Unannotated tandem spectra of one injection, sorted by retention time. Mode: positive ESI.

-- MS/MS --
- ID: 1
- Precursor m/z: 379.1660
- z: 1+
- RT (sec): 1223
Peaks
323.130 | 999
361.223 | 560
309.079 | 201
305.106 | 118
251.057 | 88
343.207 | 81
319.138 | 70
267.104 | 63
333.229 | 49
347.281 | 44

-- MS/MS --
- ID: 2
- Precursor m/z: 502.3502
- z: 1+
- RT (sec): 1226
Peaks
485.328 | 999
361.238 | 394
484.318 | 198
431.307 | 189
305.250 | 100
459.323 | 85
432.375 | 70
304.232 | 67
446.319 | 56
493.889 | 31

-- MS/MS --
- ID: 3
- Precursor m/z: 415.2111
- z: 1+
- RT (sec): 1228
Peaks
119.019 | 999
295.066 | 258
397.283 | 199
277.060 | 79
126.955 | 68
132.982 | 56
359.167 | 42
279.070 | 38
247.006 | 30
270.239 | 26

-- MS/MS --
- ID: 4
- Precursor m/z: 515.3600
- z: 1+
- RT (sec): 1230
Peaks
442.262 | 999
441.293 | 332
498.339 | 108
497.374 | 66
459.278 | 56
386.213 | 53
444.336 | 32
315.159 | 27
385.190 | 20

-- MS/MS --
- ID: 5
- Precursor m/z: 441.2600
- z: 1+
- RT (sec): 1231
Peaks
385.191 | 999
367.186 | 531
329.113 | 376
423.285 | 343
315.156 | 199
325.162 | 176
311.105 | 149
357.246 | 116
422.307 | 79
424.297 | 60

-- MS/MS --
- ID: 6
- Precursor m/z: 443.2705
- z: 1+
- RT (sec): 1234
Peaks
387.194 | 999
425.301 | 330
288.254 | 90
388.160 | 74
386.207 | 58
424.300 | 56
369.247 | 40
289.320 | 28
426.297 | 27
368.261 | 25

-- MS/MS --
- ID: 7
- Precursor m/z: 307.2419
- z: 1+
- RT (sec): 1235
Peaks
251.089 | 999
201.135 | 710
145.060 | 217
195.084 | 179
289.183 | 62
290.241 | 28
249.144 | 28

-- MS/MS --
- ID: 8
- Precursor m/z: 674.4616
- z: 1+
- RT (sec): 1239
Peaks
184.073 | 999
596.935 | 294
657.900 | 256
658.896 | 115
597.937 | 91
656.003 | 71
598.942 | 58
319.134 | 47
491.368 | 47
111.108 | 42

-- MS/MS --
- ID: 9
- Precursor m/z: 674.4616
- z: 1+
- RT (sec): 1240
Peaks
657.403 | 999
656.294 | 727
601.430 | 586
545.326 | 577
639.479 | 311
583.362 | 232
184.055 | 127
614.491 | 110
618.374 | 109
615.373 | 101

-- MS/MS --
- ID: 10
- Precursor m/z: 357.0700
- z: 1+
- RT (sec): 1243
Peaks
287.007 | 999
357.067 | 902
285.009 | 283
286.010 | 262
91.057 | 189
270.975 | 88
301.180 | 52
93.054 | 40
268.996 | 39
269.981 | 26

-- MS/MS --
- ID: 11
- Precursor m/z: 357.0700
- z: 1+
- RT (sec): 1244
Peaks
339.228 | 999
301.142 | 843
269.001 | 646
338.247 | 187
321.274 | 178
267.085 | 164
267.966 | 150
300.323 | 132
287.126 | 129
341.095 | 113

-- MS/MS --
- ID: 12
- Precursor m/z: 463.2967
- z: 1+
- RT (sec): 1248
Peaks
407.217 | 999
389.216 | 671
445.272 | 546
351.182 | 46
407.824 | 45
333.152 | 32
389.837 | 30
445.989 | 28
435.319 | 20

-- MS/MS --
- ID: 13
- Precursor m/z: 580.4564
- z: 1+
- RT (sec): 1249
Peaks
321.173 | 999
398.253 | 378
525.228 | 159
571.549 | 142
562.455 | 92
265.095 | 53
221.059 | 31
184.020 | 28
336.296 | 25
563.386 | 25

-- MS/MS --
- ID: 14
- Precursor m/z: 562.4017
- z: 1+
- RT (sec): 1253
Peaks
544.404 | 999
380.198 | 655
303.097 | 620
545.408 | 496
421.322 | 443
390.304 | 263
373.227 | 240
527.433 | 193
353.383 | 187
461.264 | 181

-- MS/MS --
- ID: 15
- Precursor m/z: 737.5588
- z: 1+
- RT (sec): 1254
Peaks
719.533 | 999
720.549 | 505
639.600 | 404
701.496 | 369
263.268 | 350
702.469 | 162
552.625 | 161
184.081 | 128
681.533 | 106
677.476 | 102

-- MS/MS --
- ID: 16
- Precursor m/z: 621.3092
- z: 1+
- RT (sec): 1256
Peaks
565.271 | 999
566.250 | 174
603.466 | 25

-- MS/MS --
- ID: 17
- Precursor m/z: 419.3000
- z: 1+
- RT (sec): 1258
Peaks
363.157 | 999
204.091 | 376
203.092 | 310
260.158 | 237
259.158 | 113
401.272 | 68
147.019 | 48
148.010 | 26
356.264 | 24
346.189 | 20

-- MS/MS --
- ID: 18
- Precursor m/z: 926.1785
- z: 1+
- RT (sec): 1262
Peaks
552.140 | 999
570.148 | 164
909.083 | 121
339.990 | 92
665.560 | 40
524.167 | 28
666.570 | 25

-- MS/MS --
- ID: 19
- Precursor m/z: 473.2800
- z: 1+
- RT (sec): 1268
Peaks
389.257 | 999
311.125 | 372
417.241 | 298
455.274 | 259
399.209 | 93
323.138 | 80
163.124 | 37
151.085 | 28
365.186 | 26
403.189 | 22

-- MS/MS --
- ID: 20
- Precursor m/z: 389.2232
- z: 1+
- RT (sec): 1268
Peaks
333.151 | 999
371.237 | 761
332.250 | 711
370.273 | 295
298.258 | 241
315.272 | 217
129.002 | 195
343.205 | 110
270.223 | 88
361.330 | 85

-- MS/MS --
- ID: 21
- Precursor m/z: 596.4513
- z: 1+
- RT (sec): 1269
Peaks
337.167 | 999
281.104 | 228
578.387 | 65
304.237 | 40
140.993 | 36
414.228 | 34
237.057 | 23
338.192 | 22
579.325 | 22

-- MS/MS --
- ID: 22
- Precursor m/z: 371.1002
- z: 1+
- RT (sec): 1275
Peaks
285.009 | 999
355.069 | 409
315.158 | 225
313.180 | 195
91.057 | 129
268.978 | 76
299.060 | 47
149.045 | 35
371.097 | 34
353.249 | 31

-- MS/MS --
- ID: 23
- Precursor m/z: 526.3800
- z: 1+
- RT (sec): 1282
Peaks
184.073 | 999
271.282 | 446
104.107 | 438
270.279 | 350
185.077 | 313
186.078 | 172
105.110 | 122
211.096 | 111
508.365 | 73
272.286 | 70

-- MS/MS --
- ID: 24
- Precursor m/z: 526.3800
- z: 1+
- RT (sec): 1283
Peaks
507.419 | 999
508.401 | 431
184.054 | 229
271.277 | 106
270.282 | 81
185.055 | 70
506.507 | 21

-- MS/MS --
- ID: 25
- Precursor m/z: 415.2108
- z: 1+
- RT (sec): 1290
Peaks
119.046 | 999
398.305 | 285
295.098 | 250
397.292 | 148
277.076 | 73
126.974 | 64
133.031 | 56
270.261 | 43
279.108 | 35
247.078 | 31

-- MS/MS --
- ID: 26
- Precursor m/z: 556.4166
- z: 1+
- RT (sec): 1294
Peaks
270.256 | 999
297.136 | 660
415.258 | 314
374.196 | 113
539.400 | 113
538.323 | 75
500.378 | 43
197.021 | 32
241.133 | 27
304.236 | 25

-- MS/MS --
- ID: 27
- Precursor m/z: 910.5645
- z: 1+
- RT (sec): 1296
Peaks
781.389 | 999
725.434 | 663
837.469 | 625
650.569 | 595
819.512 | 326
763.490 | 307
875.636 | 275
707.451 | 157
893.501 | 122
628.560 | 97

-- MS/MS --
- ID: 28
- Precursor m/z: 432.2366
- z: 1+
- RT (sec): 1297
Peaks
171.138 | 999
172.141 | 735
233.150 | 643
279.193 | 534
270.278 | 501
249.145 | 444
98.984 | 394
179.067 | 388
331.223 | 362
303.228 | 322

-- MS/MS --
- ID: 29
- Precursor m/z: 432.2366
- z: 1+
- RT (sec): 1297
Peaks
415.193 | 999
414.268 | 508
273.202 | 207
376.276 | 185
171.064 | 162
361.239 | 147
375.201 | 143
172.128 | 116
147.021 | 110
322.988 | 105

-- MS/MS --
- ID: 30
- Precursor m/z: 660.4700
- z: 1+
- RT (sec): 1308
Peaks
251.127 | 999
308.193 | 897
252.131 | 891
307.190 | 641
309.196 | 523
184.073 | 470
253.133 | 405
401.185 | 332
400.183 | 330
513.311 | 271

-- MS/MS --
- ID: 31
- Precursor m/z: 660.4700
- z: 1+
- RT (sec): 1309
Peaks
531.309 | 999
530.363 | 501
587.335 | 269
475.236 | 154
474.256 | 118
513.315 | 95
529.373 | 89
586.308 | 87
643.416 | 64
569.388 | 56

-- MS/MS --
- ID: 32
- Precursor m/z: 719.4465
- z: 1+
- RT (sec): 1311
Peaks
544.290 | 999
488.247 | 207
600.374 | 189
534.202 | 160
516.208 | 112
656.441 | 91
478.135 | 54
590.235 | 40
368.161 | 33
638.459 | 30

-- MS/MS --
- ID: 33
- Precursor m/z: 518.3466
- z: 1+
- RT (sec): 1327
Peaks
500.404 | 999
501.308 | 684
462.253 | 574
483.336 | 487
445.256 | 362
499.416 | 258
472.280 | 252
461.350 | 231
389.240 | 202
459.384 | 186

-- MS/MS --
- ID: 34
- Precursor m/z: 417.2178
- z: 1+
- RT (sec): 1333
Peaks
361.137 | 999
389.237 | 862
399.222 | 219
129.031 | 191
311.126 | 83
297.102 | 70
347.128 | 68
375.166 | 61
323.124 | 39
305.055 | 30

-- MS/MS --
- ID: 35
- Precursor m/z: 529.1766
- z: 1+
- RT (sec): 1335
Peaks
473.274 | 999
512.206 | 665
511.584 | 468
455.324 | 232
510.472 | 148
340.022 | 93
387.300 | 80
456.341 | 74
155.105 | 70
472.349 | 62

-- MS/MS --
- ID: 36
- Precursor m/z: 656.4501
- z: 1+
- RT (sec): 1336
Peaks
639.436 | 999
583.294 | 879
621.420 | 851
259.098 | 525
565.328 | 318
638.538 | 220
527.226 | 157
471.214 | 155
600.298 | 67
637.729 | 61

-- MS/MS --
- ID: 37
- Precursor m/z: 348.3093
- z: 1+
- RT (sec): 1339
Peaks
348.313 | 999
331.266 | 562
265.833 | 321
147.122 | 309
302.729 | 309
322.136 | 288
265.816 | 284

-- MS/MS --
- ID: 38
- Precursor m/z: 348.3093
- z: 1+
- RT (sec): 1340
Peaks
151.031 | 999
331.318 | 564
152.013 | 518
330.199 | 421
286.333 | 348
133.006 | 239
89.057 | 230
292.140 | 199
278.238 | 180
134.045 | 142

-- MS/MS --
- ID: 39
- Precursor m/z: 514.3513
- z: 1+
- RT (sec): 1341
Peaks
270.279 | 999
270.206 | 185
271.282 | 141
288.288 | 130
385.199 | 101
399.321 | 94
443.348 | 84
329.136 | 69
145.049 | 44
367.189 | 41

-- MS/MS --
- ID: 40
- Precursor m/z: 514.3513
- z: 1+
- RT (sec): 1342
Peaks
441.278 | 999
270.271 | 388
497.344 | 374
496.454 | 180
271.272 | 102
505.557 | 84
495.480 | 84
288.289 | 81
458.367 | 73
443.376 | 71

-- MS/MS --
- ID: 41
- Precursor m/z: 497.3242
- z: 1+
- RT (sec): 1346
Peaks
441.229 | 999
479.347 | 852
480.343 | 135
478.412 | 133
461.145 | 109
451.283 | 102
184.017 | 75
381.193 | 70
342.278 | 69
367.236 | 69

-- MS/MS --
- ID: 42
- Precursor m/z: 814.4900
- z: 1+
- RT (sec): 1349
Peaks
184.073 | 999
207.998 | 175
629.546 | 110
133.086 | 89
185.076 | 35
257.127 | 23
263.174 | 21
542.789 | 21
206.141 | 20

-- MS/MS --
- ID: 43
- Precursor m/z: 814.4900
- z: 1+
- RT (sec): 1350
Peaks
629.584 | 999
797.557 | 530
549.343 | 407
796.629 | 197
628.594 | 65
573.352 | 60
184.013 | 45
627.626 | 39
699.444 | 31
754.703 | 25

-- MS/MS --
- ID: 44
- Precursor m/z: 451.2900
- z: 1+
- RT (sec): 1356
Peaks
451.293 | 999
415.317 | 801
351.205 | 260
381.216 | 170
315.229 | 84
345.240 | 46
421.283 | 45
397.307 | 41
433.283 | 33
281.127 | 26

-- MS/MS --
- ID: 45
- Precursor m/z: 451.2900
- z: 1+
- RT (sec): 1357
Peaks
415.312 | 999
381.215 | 259
351.184 | 136
433.300 | 115
421.285 | 62
434.339 | 48
395.215 | 41
416.455 | 27

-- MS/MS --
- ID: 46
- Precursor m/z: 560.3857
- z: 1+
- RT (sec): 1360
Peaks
543.392 | 999
542.363 | 538
504.355 | 217
343.224 | 181
417.251 | 175
501.335 | 125
419.303 | 118
490.421 | 104
525.402 | 92
445.395 | 89

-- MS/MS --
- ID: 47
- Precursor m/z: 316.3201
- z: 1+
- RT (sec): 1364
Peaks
270.208 | 999
298.259 | 470
256.233 | 282
106.068 | 230
297.290 | 224
255.230 | 122
173.093 | 114
174.206 | 101
159.101 | 76
260.207 | 72

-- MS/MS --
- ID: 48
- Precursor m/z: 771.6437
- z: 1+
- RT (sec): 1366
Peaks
754.590 | 999
753.531 | 254
459.363 | 96
433.326 | 88
184.029 | 85
735.650 | 78
673.629 | 73
630.572 | 63
408.307 | 54
586.591 | 46

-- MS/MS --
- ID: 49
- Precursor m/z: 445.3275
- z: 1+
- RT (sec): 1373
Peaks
345.236 | 999
427.318 | 215
389.242 | 185
415.334 | 124
445.331 | 114
429.112 | 82
346.235 | 48
288.260 | 30
428.385 | 21

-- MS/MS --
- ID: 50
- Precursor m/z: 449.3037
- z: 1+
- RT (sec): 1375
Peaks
393.216 | 999
449.304 | 598
431.356 | 318
239.108 | 223
413.307 | 192
421.311 | 187
419.269 | 174
432.341 | 169
407.336 | 98
299.267 | 97

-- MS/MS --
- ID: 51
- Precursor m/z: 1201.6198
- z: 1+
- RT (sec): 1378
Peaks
1201.623 | 999
233.151 | 392
135.080 | 206
209.118 | 90
221.114 | 77
786.974 | 71
113.911 | 70
723.039 | 68
762.403 | 68
216.957 | 67

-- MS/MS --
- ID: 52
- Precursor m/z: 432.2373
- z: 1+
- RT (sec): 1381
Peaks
171.138 | 999
172.141 | 668
362.026 | 663
315.229 | 297
344.015 | 248
361.025 | 212
360.029 | 149
385.305 | 149
361.270 | 147
149.045 | 142

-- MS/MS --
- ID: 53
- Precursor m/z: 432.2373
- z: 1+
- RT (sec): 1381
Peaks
343.984 | 999
415.222 | 599
414.283 | 565
171.084 | 420
342.996 | 379
172.084 | 311
376.201 | 219
342.026 | 208
361.227 | 199
386.374 | 173

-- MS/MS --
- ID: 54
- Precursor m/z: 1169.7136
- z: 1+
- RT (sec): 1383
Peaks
1151.756 | 999
698.707 | 287
536.556 | 201
716.731 | 107
860.696 | 87
1142.281 | 83
302.320 | 74
284.211 | 74
303.336 | 55
1150.860 | 54

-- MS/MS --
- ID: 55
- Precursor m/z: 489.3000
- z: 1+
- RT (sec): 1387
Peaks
453.292 | 999
451.295 | 893
433.249 | 261
400.984 | 228
377.186 | 196
415.317 | 192
418.993 | 149
184.073 | 84
489.302 | 79
149.045 | 65

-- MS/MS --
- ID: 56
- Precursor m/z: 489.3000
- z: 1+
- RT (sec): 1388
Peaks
453.283 | 999
451.317 | 873
433.253 | 866
471.384 | 319
400.987 | 285
415.278 | 127
472.342 | 107
446.297 | 62
443.313 | 53
428.931 | 53

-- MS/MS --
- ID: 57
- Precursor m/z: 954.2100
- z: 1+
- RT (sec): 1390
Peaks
340.004 | 999
177.164 | 116
195.175 | 100
187.150 | 72
115.032 | 63
346.883 | 63
227.856 | 62
102.876 | 61
447.256 | 59
657.876 | 57

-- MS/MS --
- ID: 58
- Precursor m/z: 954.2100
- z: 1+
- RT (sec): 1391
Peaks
580.190 | 999
598.189 | 158
937.181 | 106
339.984 | 85
580.859 | 37

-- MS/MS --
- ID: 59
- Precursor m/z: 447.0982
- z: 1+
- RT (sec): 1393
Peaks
391.239 | 999
346.242 | 635
321.161 | 318
335.176 | 207
345.239 | 201
265.099 | 164
135.080 | 81
416.321 | 76
428.320 | 63
247.205 | 62

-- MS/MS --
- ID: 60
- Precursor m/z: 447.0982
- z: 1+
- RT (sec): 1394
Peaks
391.256 | 999
429.320 | 286
346.245 | 105
431.137 | 90
428.347 | 88
390.241 | 84
321.183 | 40
305.274 | 34
411.336 | 31
430.342 | 30

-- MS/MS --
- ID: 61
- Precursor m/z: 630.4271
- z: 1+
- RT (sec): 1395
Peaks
459.316 | 999
403.243 | 505
613.469 | 370
172.120 | 293
347.170 | 111
574.428 | 79
155.032 | 60
557.343 | 52
612.619 | 28
341.288 | 26

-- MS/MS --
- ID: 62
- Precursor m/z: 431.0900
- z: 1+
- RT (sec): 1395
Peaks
343.018 | 999
342.021 | 305
341.024 | 210
171.111 | 130
361.018 | 77
413.280 | 54
375.233 | 43
374.256 | 41
143.056 | 32
385.317 | 29

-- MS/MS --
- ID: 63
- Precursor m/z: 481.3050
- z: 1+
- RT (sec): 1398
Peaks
381.216 | 999
481.305 | 643
445.328 | 116
451.294 | 85
463.294 | 51
345.239 | 48
281.127 | 37
427.318 | 29
363.206 | 26

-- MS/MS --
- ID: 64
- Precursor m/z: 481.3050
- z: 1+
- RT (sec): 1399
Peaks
381.201 | 999
425.261 | 305
463.325 | 264
445.323 | 186
451.285 | 128
435.428 | 35
462.459 | 35
369.201 | 31
407.276 | 25
464.334 | 25

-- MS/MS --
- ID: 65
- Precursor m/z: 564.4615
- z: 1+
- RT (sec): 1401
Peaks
305.174 | 999
219.130 | 808
508.415 | 553
546.453 | 470
270.256 | 355
392.306 | 136
547.406 | 84
288.262 | 59
259.155 | 44
184.009 | 44

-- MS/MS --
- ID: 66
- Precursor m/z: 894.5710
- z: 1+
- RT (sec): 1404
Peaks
709.326 | 999
765.349 | 717
653.257 | 468
747.427 | 233
691.357 | 128
597.207 | 101
803.493 | 70
821.418 | 63
859.568 | 55
543.311 | 51

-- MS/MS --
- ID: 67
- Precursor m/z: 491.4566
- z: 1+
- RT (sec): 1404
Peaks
210.139 | 999
474.466 | 635
227.193 | 391
435.257 | 144
473.396 | 53
209.202 | 23

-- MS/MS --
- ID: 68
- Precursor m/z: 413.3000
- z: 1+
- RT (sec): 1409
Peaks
357.242 | 999
413.303 | 700
167.143 | 478
301.179 | 338
245.153 | 227
271.169 | 50
283.169 | 39
273.185 | 35
329.247 | 35
339.231 | 35

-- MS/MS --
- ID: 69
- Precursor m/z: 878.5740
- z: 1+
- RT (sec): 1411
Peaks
749.385 | 999
693.343 | 579
731.446 | 467
527.310 | 141
805.385 | 126
860.624 | 122
637.260 | 120
675.385 | 115
787.520 | 114
843.597 | 108

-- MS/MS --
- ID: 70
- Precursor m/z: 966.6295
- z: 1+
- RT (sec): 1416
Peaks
837.514 | 999
893.566 | 773
875.592 | 458
819.519 | 325
931.662 | 218
949.659 | 109
838.297 | 30
948.608 | 28
894.329 | 24
599.396 | 22

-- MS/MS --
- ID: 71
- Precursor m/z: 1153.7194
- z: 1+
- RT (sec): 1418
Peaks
1135.861 | 999
888.378 | 115
682.610 | 110
844.692 | 106
520.569 | 99
928.638 | 94
1117.896 | 93
1097.760 | 92
862.728 | 89
685.475 | 83

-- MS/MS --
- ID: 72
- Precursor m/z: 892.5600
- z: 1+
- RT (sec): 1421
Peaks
745.426 | 999
801.527 | 786
874.609 | 636
875.605 | 565
259.133 | 498
857.578 | 479
763.343 | 452
819.568 | 389
707.538 | 361
506.267 | 347

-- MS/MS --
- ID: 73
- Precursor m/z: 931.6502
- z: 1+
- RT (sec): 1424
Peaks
466.353 | 999
671.620 | 189
655.494 | 172
913.747 | 166
713.546 | 91
875.567 | 78
286.984 | 69
689.562 | 50
233.157 | 44
649.634 | 38

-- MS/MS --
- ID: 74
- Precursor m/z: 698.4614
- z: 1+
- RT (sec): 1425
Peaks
264.268 | 999
252.268 | 164
184.073 | 154
518.491 | 119
282.278 | 75
520.509 | 47
506.493 | 37
272.259 | 33
311.295 | 31
266.285 | 30

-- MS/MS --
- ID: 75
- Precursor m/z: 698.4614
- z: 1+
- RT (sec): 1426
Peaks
625.354 | 999
518.498 | 916
681.450 | 638
536.501 | 420
680.501 | 180
569.288 | 161
607.364 | 144
663.568 | 122
520.541 | 82
698.453 | 66

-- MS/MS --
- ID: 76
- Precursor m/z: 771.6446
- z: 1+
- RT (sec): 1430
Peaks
753.586 | 999
754.521 | 607
433.225 | 480
460.290 | 425
432.291 | 412
459.320 | 410
184.092 | 283
673.699 | 278
407.288 | 250
461.265 | 250

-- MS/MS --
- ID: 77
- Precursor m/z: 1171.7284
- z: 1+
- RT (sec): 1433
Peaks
556.537 | 999
718.634 | 471
880.693 | 395
1153.854 | 244
538.628 | 240
1154.879 | 190
1018.946 | 113
1136.823 | 86
1017.519 | 79
872.670 | 72

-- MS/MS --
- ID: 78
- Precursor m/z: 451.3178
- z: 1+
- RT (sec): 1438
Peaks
415.328 | 999
351.191 | 651
433.336 | 518
395.237 | 483
381.209 | 470
394.267 | 177
413.294 | 164
369.205 | 159
432.395 | 135
233.122 | 131

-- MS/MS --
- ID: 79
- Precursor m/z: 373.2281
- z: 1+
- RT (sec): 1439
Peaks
283.204 | 999
355.243 | 954
317.138 | 703
357.042 | 545
284.219 | 306
373.226 | 240
354.286 | 234
356.239 | 158
316.203 | 157
207.088 | 140

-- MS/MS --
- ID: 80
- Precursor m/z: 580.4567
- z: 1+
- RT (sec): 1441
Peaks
265.106 | 999
524.395 | 244
237.103 | 231
321.181 | 226
562.427 | 138
304.229 | 63
221.055 | 61
270.228 | 61
525.266 | 43
506.476 | 36

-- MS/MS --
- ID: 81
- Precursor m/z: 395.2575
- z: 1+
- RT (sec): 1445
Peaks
377.330 | 999
339.220 | 839
378.431 | 201
359.355 | 177
151.164 | 117
109.082 | 115
283.190 | 111
193.229 | 95
177.086 | 93
123.058 | 91

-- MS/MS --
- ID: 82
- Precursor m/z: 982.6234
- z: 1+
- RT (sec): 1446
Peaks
853.530 | 999
835.514 | 457
891.583 | 416
909.606 | 333
947.648 | 133
797.455 | 101
964.668 | 90
965.684 | 86
671.559 | 80
779.555 | 65

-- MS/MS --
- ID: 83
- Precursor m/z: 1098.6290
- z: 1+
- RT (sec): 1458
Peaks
833.479 | 999
857.493 | 339
549.320 | 311
983.628 | 122
289.116 | 111
909.543 | 108
573.320 | 79
793.464 | 77
1081.753 | 56
741.441 | 52

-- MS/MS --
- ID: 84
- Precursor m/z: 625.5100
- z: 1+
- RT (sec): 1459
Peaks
337.181 | 999
314.259 | 380
313.245 | 333
338.172 | 293
281.110 | 289
339.262 | 248
341.280 | 147
315.257 | 111
368.243 | 108
607.477 | 107

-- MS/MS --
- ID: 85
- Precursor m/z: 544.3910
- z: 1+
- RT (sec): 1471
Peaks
526.401 | 999
488.289 | 623
509.438 | 536
527.393 | 526
457.298 | 261
497.378 | 244
184.101 | 187
383.209 | 165
525.513 | 145
485.409 | 142

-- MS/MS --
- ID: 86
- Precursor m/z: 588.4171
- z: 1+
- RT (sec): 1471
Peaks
132.053 | 999
571.358 | 297
570.341 | 186
553.446 | 82
532.323 | 78
425.377 | 43
441.383 | 39
475.340 | 36
392.268 | 28
515.429 | 26

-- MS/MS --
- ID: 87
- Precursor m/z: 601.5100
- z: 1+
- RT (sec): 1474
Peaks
314.248 | 999
315.257 | 562
313.245 | 556
270.191 | 69
269.194 | 44
271.178 | 40
203.131 | 38
204.123 | 31
344.231 | 30
583.357 | 26

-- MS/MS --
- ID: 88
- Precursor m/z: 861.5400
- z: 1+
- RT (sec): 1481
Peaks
601.545 | 999
843.609 | 410
600.583 | 312
599.535 | 190
844.568 | 60
343.334 | 50
825.753 | 46
523.270 | 45
344.260 | 37
184.023 | 37

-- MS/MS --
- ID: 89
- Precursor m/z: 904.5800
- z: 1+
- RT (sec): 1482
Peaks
887.694 | 999
886.684 | 206
904.585 | 183
286.924 | 114
844.715 | 82
341.356 | 53
843.606 | 39
635.493 | 38
441.343 | 32
385.366 | 31

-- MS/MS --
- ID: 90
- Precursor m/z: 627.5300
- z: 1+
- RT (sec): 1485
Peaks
340.257 | 999
341.266 | 812
339.255 | 655
270.181 | 74
269.162 | 68
370.255 | 55
314.229 | 53
203.102 | 51
313.233 | 50
627.535 | 37

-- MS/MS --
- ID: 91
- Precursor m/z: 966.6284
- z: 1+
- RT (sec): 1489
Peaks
841.576 | 999
897.641 | 961
931.635 | 686
819.511 | 564
837.409 | 523
803.498 | 520
785.486 | 503
859.638 | 446
781.464 | 313
763.399 | 310

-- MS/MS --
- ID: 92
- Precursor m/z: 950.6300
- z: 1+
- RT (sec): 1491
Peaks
933.720 | 999
932.715 | 162
915.669 | 130
690.563 | 116
950.632 | 100
821.550 | 87
890.780 | 87
476.320 | 61
417.504 | 56
889.694 | 56

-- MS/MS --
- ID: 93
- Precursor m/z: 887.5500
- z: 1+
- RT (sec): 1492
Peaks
184.073 | 999
627.526 | 148
283.019 | 93
126.045 | 57
540.725 | 56
146.038 | 54
206.016 | 54
456.959 | 53
203.225 | 53
109.102 | 52

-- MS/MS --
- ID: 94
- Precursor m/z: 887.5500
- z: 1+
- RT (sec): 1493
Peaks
627.576 | 999
626.596 | 283
869.650 | 188
625.569 | 146
851.711 | 40
370.253 | 28
341.368 | 26
870.667 | 25
369.273 | 23

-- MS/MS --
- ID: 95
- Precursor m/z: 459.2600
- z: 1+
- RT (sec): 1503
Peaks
403.203 | 999
347.140 | 565
291.078 | 111
459.264 | 68
385.307 | 38
171.138 | 23
197.036 | 21

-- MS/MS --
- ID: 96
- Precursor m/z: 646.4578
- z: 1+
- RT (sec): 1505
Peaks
628.480 | 999
629.557 | 928
132.113 | 872
437.396 | 413
590.418 | 344
503.286 | 298
611.503 | 284
548.623 | 227
637.474 | 198
627.550 | 194

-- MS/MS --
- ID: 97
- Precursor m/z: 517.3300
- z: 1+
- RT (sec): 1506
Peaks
405.209 | 999
404.206 | 624
348.144 | 466
349.147 | 459
292.081 | 138
347.141 | 111
461.273 | 106
403.203 | 85
293.084 | 67
291.080 | 41

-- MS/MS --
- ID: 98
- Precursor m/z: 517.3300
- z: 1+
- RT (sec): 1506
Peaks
460.300 | 999
461.266 | 636
459.370 | 151
404.210 | 75
405.229 | 41
403.219 | 22

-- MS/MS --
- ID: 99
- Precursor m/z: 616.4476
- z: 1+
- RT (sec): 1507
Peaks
607.587 | 999
598.439 | 818
599.496 | 658
581.478 | 393
453.428 | 272
515.398 | 239
560.311 | 212
298.337 | 195
580.505 | 186
341.269 | 138

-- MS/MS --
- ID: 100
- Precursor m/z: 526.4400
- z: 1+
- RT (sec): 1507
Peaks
526.438 | 999
507.424 | 717
271.283 | 386
270.279 | 306
195.138 | 171
508.427 | 150
196.141 | 101
282.178 | 60
281.175 | 48
272.286 | 35

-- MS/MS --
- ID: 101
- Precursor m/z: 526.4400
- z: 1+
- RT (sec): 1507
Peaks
507.482 | 999
508.470 | 246
271.268 | 210
270.273 | 170
282.151 | 33
195.100 | 29
281.158 | 27
272.271 | 22

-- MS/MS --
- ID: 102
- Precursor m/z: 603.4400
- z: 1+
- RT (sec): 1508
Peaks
265.211 | 999
585.458 | 434
319.233 | 372
341.279 | 368
263.219 | 354
320.264 | 352
266.216 | 327
547.360 | 271
529.561 | 265
321.258 | 233

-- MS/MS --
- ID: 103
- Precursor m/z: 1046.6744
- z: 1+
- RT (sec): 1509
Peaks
1028.739 | 999
268.332 | 533
286.292 | 509
339.389 | 468
1011.363 | 359
1029.656 | 321
990.711 | 263
879.381 | 241
849.752 | 221
753.301 | 218

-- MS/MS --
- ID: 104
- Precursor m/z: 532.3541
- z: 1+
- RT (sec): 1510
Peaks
476.325 | 999
475.334 | 308
474.331 | 212
514.494 | 199
515.369 | 132
391.378 | 83
497.464 | 57
513.443 | 53
420.320 | 52
477.405 | 48

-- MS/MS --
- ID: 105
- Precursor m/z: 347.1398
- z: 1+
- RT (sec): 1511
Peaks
291.078 | 999
347.140 | 425
197.036 | 210
215.047 | 47

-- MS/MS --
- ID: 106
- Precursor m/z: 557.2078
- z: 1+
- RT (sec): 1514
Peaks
540.209 | 999
183.123 | 160
539.588 | 154
340.008 | 119
501.315 | 45
297.177 | 40
538.434 | 29
270.298 | 21

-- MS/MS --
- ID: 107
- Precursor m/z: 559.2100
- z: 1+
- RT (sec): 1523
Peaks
542.092 | 999
503.279 | 164
183.216 | 124
270.255 | 120
342.082 | 63
540.541 | 59
299.343 | 34
271.250 | 32
288.303 | 28
542.766 | 27

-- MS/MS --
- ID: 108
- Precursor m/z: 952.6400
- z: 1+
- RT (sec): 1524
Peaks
823.519 | 999
767.420 | 715
766.475 | 429
805.533 | 380
822.562 | 354
711.386 | 240
917.639 | 207
749.444 | 145
710.385 | 130
879.604 | 120

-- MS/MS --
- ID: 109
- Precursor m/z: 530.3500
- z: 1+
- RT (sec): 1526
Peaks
513.365 | 999
474.314 | 746
473.311 | 550
512.452 | 230
475.259 | 132
389.322 | 96
511.426 | 84
409.297 | 83
408.325 | 43
270.248 | 42

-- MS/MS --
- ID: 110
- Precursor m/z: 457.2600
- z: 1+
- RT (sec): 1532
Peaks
401.211 | 999
357.235 | 272
439.278 | 229
301.150 | 69
345.134 | 33
383.183 | 26
355.199 | 23

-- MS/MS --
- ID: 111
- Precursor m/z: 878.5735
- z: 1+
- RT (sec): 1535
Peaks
568.359 | 999
860.651 | 930
842.767 | 240
184.054 | 226
693.499 | 188
819.550 | 156
861.784 | 143
594.495 | 125
712.487 | 117
570.587 | 115

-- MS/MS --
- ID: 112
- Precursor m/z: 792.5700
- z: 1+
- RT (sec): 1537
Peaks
607.583 | 999
521.442 | 198
606.621 | 193
774.584 | 182
605.600 | 141
184.020 | 106
775.681 | 50
549.595 | 48
547.530 | 38
385.347 | 37

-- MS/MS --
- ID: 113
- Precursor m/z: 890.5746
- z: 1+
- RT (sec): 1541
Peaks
872.642 | 999
873.666 | 230
630.638 | 221
855.539 | 175
548.628 | 165
705.612 | 164
505.336 | 155
854.675 | 155
631.592 | 146
506.289 | 121

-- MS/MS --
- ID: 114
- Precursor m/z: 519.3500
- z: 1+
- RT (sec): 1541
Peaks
388.211 | 999
389.214 | 719
445.277 | 409
444.274 | 386
387.208 | 298
463.288 | 283
462.284 | 268
406.222 | 266
332.149 | 260
407.224 | 212

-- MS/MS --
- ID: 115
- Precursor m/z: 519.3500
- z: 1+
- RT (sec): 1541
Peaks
462.320 | 999
461.483 | 186
463.221 | 186
444.333 | 140
500.344 | 82
406.269 | 48
388.267 | 29
445.316 | 26
443.334 | 23

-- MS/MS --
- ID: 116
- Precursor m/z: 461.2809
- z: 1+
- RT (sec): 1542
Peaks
405.213 | 999
387.231 | 263
443.282 | 209
405.850 | 45
331.158 | 32

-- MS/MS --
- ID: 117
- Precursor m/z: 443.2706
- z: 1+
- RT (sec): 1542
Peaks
443.270 | 999
387.208 | 756
331.146 | 208
298.310 | 77
386.196 | 22
275.083 | 21

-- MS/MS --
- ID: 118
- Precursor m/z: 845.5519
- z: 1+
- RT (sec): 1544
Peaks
184.073 | 999
283.019 | 116
185.077 | 104
269.225 | 97
287.236 | 77
261.037 | 58
585.528 | 55
339.288 | 41
120.966 | 38
341.304 | 37

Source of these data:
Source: Homo sapiens
MS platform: LTQ Orbitrap Velos
Preparation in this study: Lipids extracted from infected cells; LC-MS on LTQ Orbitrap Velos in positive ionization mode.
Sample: method: lipidomics, positive ionization, LTQ Orbitrap Velos; material: cells; strain: 2B4; treatment: mock infection; time: 48 h post-infection; dose: MOI 5
Project: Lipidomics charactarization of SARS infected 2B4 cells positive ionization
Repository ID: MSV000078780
